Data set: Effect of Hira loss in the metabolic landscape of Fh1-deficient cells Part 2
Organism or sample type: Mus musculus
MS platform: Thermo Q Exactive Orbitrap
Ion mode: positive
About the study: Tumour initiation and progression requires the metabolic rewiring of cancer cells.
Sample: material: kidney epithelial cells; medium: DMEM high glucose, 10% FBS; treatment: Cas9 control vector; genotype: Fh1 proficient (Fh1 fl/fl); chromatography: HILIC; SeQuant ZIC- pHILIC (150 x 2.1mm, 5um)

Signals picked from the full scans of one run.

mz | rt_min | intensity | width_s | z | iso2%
212.179 | 4.85 | 1.5e5 | 40 | - | -
405.189 | 4.85 | 1.3e5 | 16 | - | -
153.066 | 4.85 | 1.3e5 | 13 | - | -
127.123 | 4.85 | 1.1e5 | 10 | - | -
102.037 | 4.87 | 6.2e5 | 15 | - | -
146.027 | 4.87 | 5.3e5 | 20 | - | -
166.053 | 4.87 | 4.6e5 | 19 | - | -
246.108 | 4.87 | 3.2e5 | 23 | - | -
118.032 | 4.87 | 1.6e5 | 6 | - | -
304.299 | 4.87 | 1.1e5 | 15 | - | -
552.283 | 4.89 | 2.4e5 | 18 | - | -
143.081 | 4.89 | 1.3e5 | 24 | - | -
147.080 | 4.89 | 1.0e5 | 20 | - | -
151.058 | 4.91 | 1.2e6 | 16 | - | -
191.085 | 4.91 | 4.8e5 | 15 | - | -
532.268 | 4.91 | 4.2e5 | 19 | 1 | -
227.064 | 4.91 | 4.0e5 | 27 | - | -
105.037 | 4.91 | 2.5e5 | 14 | - | -
87.026 | 4.91 | 2.3e5 | 10 | - | -
105.000 | 4.91 | 1.7e5 | 16 | - | -
496.220 | 4.91 | 1.6e5 | 16 | - | -
340.122 | 4.91 | 1.5e5 | 26 | - | -
438.151 | 4.91 | 1.4e5 | 13 | - | -
354.036 | 4.91 | 1.1e5 | 15 | - | -
98.984 | 4.93 | 4.9e5 | 14 | - | -
134.031 | 4.93 | 3.7e5 | 18 | - | -
275.103 | 4.93 | 2.2e5 | 77 | - | -
120.048 | 4.93 | 2.1e5 | 11 | - | -
401.247 | 4.93 | 1.9e5 | 8 | - | -
99.055 | 4.93 | 1.7e5 | 85 | - | -
462.226 | 4.93 | 1.6e5 | 11 | - | -
433.283 | 4.93 | 1.5e5 | 10 | - | -
136.031 | 4.93 | 1.4e5 | 14 | - | -
388.189 | 4.96 | 7.9e5 | 19 | 1 | -
150.063 | 4.96 | 7.4e5 | 18 | - | -
150.066 | 4.96 | 4.6e5 | 15 | - | -
133.026 | 4.96 | 3.6e5 | 13 | - | -
150.038 | 4.96 | 3.6e5 | 15 | - | -
205.082 | 4.96 | 2.8e5 | 29 | - | -
476.059 | 4.96 | 2.5e5 | 18 | - | -
405.110 | 4.96 | 2.2e5 | 21 | - | -
133.038 | 4.96 | 2.1e5 | 13 | - | -
550.708 | 4.96 | 1.6e5 | 33 | - | -
128.071 | 4.96 | 1.6e5 | 10 | - | -
133.016 | 4.96 | 1.2e5 | 5 | - | -
170.129 | 4.96 | 1.2e5 | 9 | - | -
115.021 | 4.96 | 1.2e5 | 11 | - | -
361.146 | 4.98 | 1.2e6 | 16 | 1 | 13
339.621 | 4.98 | 5.8e5 | 27 | - | -
212.084 | 4.98 | 5.7e5 | 109 | - | -
213.123 | 4.98 | 5.5e5 | 96 | - | -
151.055 | 4.98 | 5.3e5 | 16 | - | -
422.184 | 4.98 | 2.1e5 | 56 | - | -
445.666 | 4.98 | 2.1e5 | 23 | - | -
139.015 | 4.98 | 1.9e5 | 97 | - | -
425.178 | 4.98 | 1.1e5 | 10 | - | -
354.133 | 4.98 | 1.1e5 | 11 | - | -
438.179 | 4.98 | 1.0e5 | 25 | - | -
656.252 | 5.00 | 6.2e5 | 73 | 1 | -
88.076 | 5.00 | 5.2e5 | 15 | - | -
236.073 | 5.00 | 4.4e5 | 57 | - | -
194.022 | 5.00 | 2.9e5 | 19 | - | -
461.138 | 5.00 | 2.9e5 | 44 | - | -
150.078 | 5.00 | 2.4e5 | 16 | - | -
150.072 | 5.00 | 1.7e5 | 6 | - | -
264.124 | 5.00 | 1.3e5 | 13 | - | -
212.105 | 5.02 | 4.2e5 | 11 | - | -
478.056 | 5.02 | 3.5e5 | 18 | 1 | 30
150.041 | 5.02 | 2.7e5 | 16 | - | -
424.186 | 5.02 | 2.2e5 | 33 | - | -
212.109 | 5.02 | 2.2e5 | 94 | - | -
221.138 | 5.02 | 1.5e5 | 8 | - | -
212.012 | 5.02 | 1.4e5 | 9 | - | -
150.091 | 5.02 | 1.2e5 | 10 | - | -
146.081 | 5.02 | 1.2e5 | 8 | - | -
214.099 | 5.04 | 5.5e5 | 120 | 1 | -
98.984 | 5.04 | 5.3e5 | 9 | - | -
215.094 | 5.04 | 2.5e5 | 110 | - | -
150.109 | 5.04 | 2.2e5 | 11 | - | -
168.069 | 5.04 | 1.2e5 | 43 | - | -
150.006 | 5.06 | 1.5e5 | 20 | - | -
212.179 | 5.06 | 1.3e5 | 15 | - | -
251.054 | 5.06 | 1.2e5 | 30 | - | -
215.023 | 5.08 | 1.5e5 | 61 | - | -
150.112 | 5.10 | 1.2e5 | 8 | - | -
141.113 | 5.12 | 5.3e5 | 181 | - | -
382.200 | 5.12 | 3.8e5 | 90 | - | -
119.016 | 5.12 | 2.6e5 | 16 | - | -
207.103 | 5.12 | 1.4e5 | 10 | - | -
183.102 | 5.12 | 1.2e5 | 11 | - | -
122.096 | 5.12 | 1.2e5 | 43 | - | -
277.199 | 5.12 | 1.1e5 | 51 | - | -
136.043 | 5.12 | 1.0e5 | 15 | - | -
177.069 | 5.15 | 1.1e6 | 24 | - | -
212.009 | 5.15 | 1.4e5 | 19 | - | -
361.222 | 5.15 | 1.2e5 | 51 | - | -
156.138 | 5.15 | 1.1e5 | 8 | - | -
427.154 | 5.19 | 1.9e5 | 67 | - | -
188.060 | 5.19 | 1.3e5 | 15 | - | -
185.129 | 5.19 | 1.2e5 | 44 | - | -
